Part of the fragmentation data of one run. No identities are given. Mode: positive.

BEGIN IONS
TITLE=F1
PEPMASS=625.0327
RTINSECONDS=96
331.9501 4
393.9698 7
413.9763 3
415.9689 4
455.9897 6
475.9925 5
477.9889 6
540.0068 16
541.0049 5
558.0150 6
622.0291 100
623.0307 34
END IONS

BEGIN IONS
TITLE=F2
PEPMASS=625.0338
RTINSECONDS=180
393.9683 5
413.9780 5
455.9861 5
475.9912 7
477.9886 7
540.0049 15
541.0065 3
558.0185 6
622.0295 100
623.0310 37
END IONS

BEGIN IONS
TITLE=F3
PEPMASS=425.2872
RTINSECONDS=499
120.9856 11
133.0945 11
143.8788 10
153.0256 12
158.0806 9
172.1006 11
173.1023 9
182.8712 10
227.1021 11
233.0934 13
239.1074 11
271.1733 12
284.9281 9
357.2350 9
365.1079 16
371.1551 11
410.8901 9
425.2877 100
END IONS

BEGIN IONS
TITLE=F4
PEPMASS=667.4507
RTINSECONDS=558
87.0441 56
88.0451 46
117.0878 45
172.1033 66
200.1234 45
202.9078 57
203.1252 80
261.1692 100
261.2076 45
268.1183 55
302.1457 50
329.2111 48
330.2070 48
470.8065 72
521.2878 49
646.9192 90
650.4158 51
661.5450 61
END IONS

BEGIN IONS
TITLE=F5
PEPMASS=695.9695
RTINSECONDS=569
87.0223 30
87.0440 100
90.9790 29
107.9711 29
117.0922 25
145.0854 25
184.8896 35
191.8994 25
197.1810 27
203.1273 63
213.0061 25
233.1819 33
266.8829 27
309.0225 25
352.8317 27
360.8875 31
482.3889 27
533.3415 31
END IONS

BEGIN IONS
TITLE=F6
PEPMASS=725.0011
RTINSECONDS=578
87.0460 100
161.0205 23
162.9095 23
175.1404 48
203.1314 83
229.1469 24
233.1785 41
255.1634 37
261.1710 75
287.1913 28
341.1966 28
341.3682 24
359.2024 36
386.2266 24
446.7130 27
475.2991 35
704.4784 24
704.9791 41
END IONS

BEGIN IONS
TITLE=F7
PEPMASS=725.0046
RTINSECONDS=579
48.0629 28
87.0458 100
90.9766 25
117.0920 45
145.0890 37
157.1281 36
203.1335 81
233.1788 31
255.1540 24
258.1684 23
261.1677 26
284.8169 28
341.1964 34
349.1661 25
365.1140 28
475.3022 24
573.3830 25
704.9697 25
END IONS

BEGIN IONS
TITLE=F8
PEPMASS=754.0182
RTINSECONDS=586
87.0472 100
117.0617 28
117.0932 42
139.0706 28
145.0866 45
183.9500 27
200.1221 28
203.1310 34
226.9608 43
261.1780 41
291.2216 41
342.7751 30
365.1137 28
377.2683 28
417.2508 28
418.2453 28
457.2672 40
631.4175 30
END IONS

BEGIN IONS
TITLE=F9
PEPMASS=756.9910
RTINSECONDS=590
87.0465 27
175.1298 24
203.1291 39
213.0030 22
239.0275 23
267.8708 22
284.8152 27
356.9293 22
448.7291 26
452.2816 26
515.7651 21
533.3196 33
557.4813 21
617.6088 22
675.4192 25
733.4854 28
733.9887 28
756.9932 100
END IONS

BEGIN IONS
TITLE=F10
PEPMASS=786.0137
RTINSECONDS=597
87.0436 27
99.0829 10
155.9284 8
156.1444 7
184.0719 7
203.1242 14
238.9934 8
242.9338 8
284.8132 9
341.1824 13
417.2372 10
475.2753 12
495.7825 8
545.4002 8
639.3345 7
764.5153 8
778.2179 8
786.0137 100
END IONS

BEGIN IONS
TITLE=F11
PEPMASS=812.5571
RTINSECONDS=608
87.0440 100
88.0469 38
115.0751 55
117.0925 46
200.1207 81
203.1290 53
229.1466 56
233.1712 58
291.2209 46
319.2093 67
341.1974 34
399.2378 32
417.2438 39
475.2849 56
589.3557 34
591.3672 41
649.4281 74
812.5528 36
END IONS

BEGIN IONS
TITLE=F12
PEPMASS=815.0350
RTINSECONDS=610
87.0459 63
89.0496 14
145.0882 14
175.0010 14
186.1221 15
203.1322 30
206.1400 14
216.9190 18
233.1704 19
319.2070 16
341.1947 16
369.7854 14
417.1026 15
512.3444 14
591.3671 18
708.4180 13
791.5313 18
815.0350 100
END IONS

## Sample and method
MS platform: maXis
Run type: blank
Method: RPLC positive mode, maXis impact HD
Study: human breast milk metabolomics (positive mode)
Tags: breast milk, prenatal, drugs
Accession: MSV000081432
